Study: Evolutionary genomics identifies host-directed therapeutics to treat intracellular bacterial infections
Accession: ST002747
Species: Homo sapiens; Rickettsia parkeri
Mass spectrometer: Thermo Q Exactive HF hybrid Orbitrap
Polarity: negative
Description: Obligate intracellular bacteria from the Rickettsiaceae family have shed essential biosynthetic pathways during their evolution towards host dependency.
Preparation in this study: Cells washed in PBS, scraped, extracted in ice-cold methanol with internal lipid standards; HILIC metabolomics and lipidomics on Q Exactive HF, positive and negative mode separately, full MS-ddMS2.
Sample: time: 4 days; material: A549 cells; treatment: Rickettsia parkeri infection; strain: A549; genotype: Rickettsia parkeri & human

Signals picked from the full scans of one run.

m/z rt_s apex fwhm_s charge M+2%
118.992 229 1.2e5 21 - -
387.026 229 1.1e5 23 - -
371.053 229 2.0e5 9 - -
189.858 229 2.9e5 29 - -
158.847 229 1.9e5 15 - -
283.852 229 1.2e5 11 - -
193.816 230 2.6e5 20 - -
241.884 230 5.2e5 14 - -
187.942 230 1.3e5 9 - -
368.999 230 1.2e5 3 - -
118.046 230 1.2e5 5 - -
286.996 230 1.1e5 8 - -
196.811 230 1.1e5 22 - -
281.855 231 7.9e5 13 - -
349.071 231 3.5e5 9 - -
235.919 231 1.2e5 8 - -
358.995 231 1.1e5 11 - -
408.992 231 1.0e5 5 - -
130.992 231 3.1e5 59 - -
153.869 231 1.1e5 11 - -
128.997 231 1.3e5 23 - -
90.987 232 2.4e5 5 - -
100.012 232 1.2e5 9 - -
89.009 232 1.2e6 2 - -
216.944 232 9.1e5 16 - -
288.965 232 7.2e5 12 1 -
174.978 232 5.4e5 22 - -
257.947 232 2.8e5 15 - -
235.046 232 2.8e5 11 - -
136.863 232 1.2e5 19 - -
273.002 233 4.0e5 14 - -
201.997 233 3.9e5 18 - -
244.889 233 1.4e5 13 - -
221.903 233 1.1e5 29 - -
146.966 233 1.0e5 9 - -
243.881 233 3.2e5 13 - -
275.865 233 2.0e5 10 - -
355.020 233 1.4e5 15 - -
279.009 233 1.3e5 8 - -
305.023 233 1.2e5 19 - -
176.039 234 1.0e6 17 1 -
257.819 234 8.9e5 28 - -
122.025 234 3.3e5 11 - -
185.007 234 2.6e5 20 - -
231.012 234 2.6e5 11 - -
208.912 234 2.2e5 18 - -
323.014 234 2.0e5 19 - -
176.975 234 1.9e5 20 - -
271.963 234 1.9e5 8 - -
276.992 234 1.8e5 41 - -
287.957 234 1.5e5 12 - -
310.947 234 1.4e5 14 - -
264.992 234 1.1e5 49 - -
326.989 234 1.0e5 8 - -
336.880 234 1.0e5 9 - -
170.987 234 1.0e5 23 - -
187.861 234 5.0e5 27 - -
116.663 235 1.5e5 7 - -
117.377 235 1.4e5 7 - -
191.014 235 1.2e5 36 - -
255.822 236 9.8e5 28 - -
206.915 236 7.9e5 19 - -
259.816 236 3.6e5 28 - -
162.982 236 2.4e5 30 - -
189.077 236 1.1e5 10 - -
307.002 236 1.1e5 14 - -
247.001 236 1.0e5 20 - -
201.802 237 4.7e5 27 - -
194.989 237 3.1e5 108 - -
242.892 237 2.0e5 14 - -
397.036 237 1.0e5 11 - -
200.998 237 1.1e5 18 - -
146.987 238 1.0e5 21 - -
89.028 240 3.4e5 9 - -
145.924 241 1.3e5 31 - -
117.043 243 1.2e6 7 - -
171.947 243 4.3e5 37 - -
117.015 243 4.0e5 6 - -
91.019 243 2.5e5 12 - -
92.996 243 2.4e5 17 - -
321.810 243 2.0e5 9 - -
113.008 243 1.1e5 10 - -
183.066 243 1.0e5 29 - -
116.921 243 1.7e5 18 - -
89.009 244 7.1e5 7 - -
325.805 244 1.2e5 10 - -
323.808 245 2.5e5 9 - -
198.943 246 1.8e5 10 - -
220.925 246 1.9e5 10 - -
117.041 247 4.6e5 4 - -
245.752 247 3.3e5 24 - -
91.020 247 1.8e5 5 - -
197.057 248 8.0e5 12 - -
153.067 248 2.6e5 12 - -
89.027 248 2.4e5 9 - -
89.028 248 2.0e5 3 - -
218.927 248 1.9e5 10 - -
196.945 248 1.7e5 11 - -
310.971 248 4.1e5 10 1 100
243.755 249 1.1e6 24 1 -
235.926 249 2.8e5 68 - -
136.877 249 1.1e5 29 - -
239.760 249 9.5e5 29 - -
89.040 250 5.9e5 5 - -
80.975 251 3.3e5 73 - -
91.019 251 2.7e5 4 - -
89.027 251 3.1e5 11 - -
89.009 252 4.6e5 8 - -
61.988 253 1.2e6 10 - -
89.041 253 3.9e5 3 - -
357.062 253 2.6e5 10 - -
138.875 254 1.4e5 24 - -
89.010 254 2.9e5 2 - -
178.920 254 1.2e5 20 - -
208.786 255 5.1e5 31 - -
61.988 256 1.3e6 5 - -
206.789 258 1.1e6 31 - -
163.896 258 1.4e5 24 - -
204.791 258 7.2e5 31 - -
299.772 259 3.7e5 27 - -
165.894 259 1.3e5 29 - -
103.004 260 4.5e5 25 - -
301.769 260 5.5e5 29 - -
61.988 261 1.2e6 7 - -
303.766 262 2.5e5 28 - -
184.823 262 2.4e5 11 - -
277.758 263 2.3e5 11 - -
267.850 263 1.3e5 20 - -
248.741 263 6.9e5 15 1 -
283.710 263 6.5e5 21 - -
345.719 263 4.6e5 11 - -
347.717 263 3.5e5 11 - -
140.986 263 2.7e5 40 - -
180.827 263 2.6e5 20 - -
343.721 263 2.0e5 10 - -
158.845 263 1.9e5 8 - -
259.836 263 1.6e5 23 - -
218.896 263 1.4e5 11 - -
257.839 263 1.3e5 23 - -
205.901 263 1.0e5 10 - -
296.686 264 1.2e6 8 - -
124.924 264 2.6e5 12 - -
265.852 264 1.3e5 23 - -
329.657 264 1.2e6 9 1 -
252.737 264 9.6e5 17 - -
375.605 264 9.3e5 6 - -
377.603 264 5.9e5 6 - -
292.691 264 4.7e5 8 1 -
327.660 264 3.9e5 9 - -
126.922 264 3.2e5 11 - -
371.609 264 1.8e5 5 - -
379.601 264 1.7e5 4 - -
177.869 264 1.5e5 6 - -
279.756 264 1.2e5 10 - -
335.650 264 1.1e5 9 - -
294.688 265 1.3e6 8 - -
373.607 265 6.4e5 6 - -
289.703 265 5.2e5 22 - -
182.825 265 4.6e5 21 - -
224.763 265 3.8e5 15 - -
391.667 265 1.9e5 8 - -
298.684 265 4.2e5 8 1 -
233.932 265 2.8e5 7 - -
254.734 265 2.0e5 16 - -
389.669 265 1.9e5 8 - -
226.847 266 1.7e5 11 - -
224.849 266 1.6e5 11 - -
220.767 267 2.2e5 16 - -
222.765 267 5.0e5 16 - -
275.760 267 1.2e5 11 - -
80.904 267 1.1e5 6 - -
90.988 269 2.3e5 7 - -
233.808 269 3.1e5 22 - -
231.810 270 2.4e5 22 - -
91.020 270 2.4e5 3 - -
776.546 270 1.1e5 7 - -
61.988 271 1.3e6 7 - -
353.049 272 6.1e5 6 1 -
178.815 272 2.5e5 10 - -
176.817 272 1.8e5 8 - -
180.813 272 1.3e5 8 - -
231.044 274 2.6e5 17 - -
195.811 274 1.1e6 14 - -
255.822 274 5.4e5 19 - -
90.988 274 2.3e5 6 - -
259.816 274 1.8e5 19 - -
201.802 274 1.4e5 13 - -
257.819 275 5.1e5 18 - -
299.896 275 1.2e5 10 - -
174.023 276 1.2e6 11 - -
130.033 276 3.6e5 11 - -
185.057 276 1.8e5 18 - -
162.839 277 1.3e6 8 - -
140.986 277 2.0e5 3 - -
270.991 278 1.1e5 9 - -
127.001 279 1.8e5 50 - -
89.040 279 1.4e5 10 - -
127.076 279 7.2e5 9 - -
192.929 279 1.3e5 33 - -
387.287 279 1.0e5 10 - -
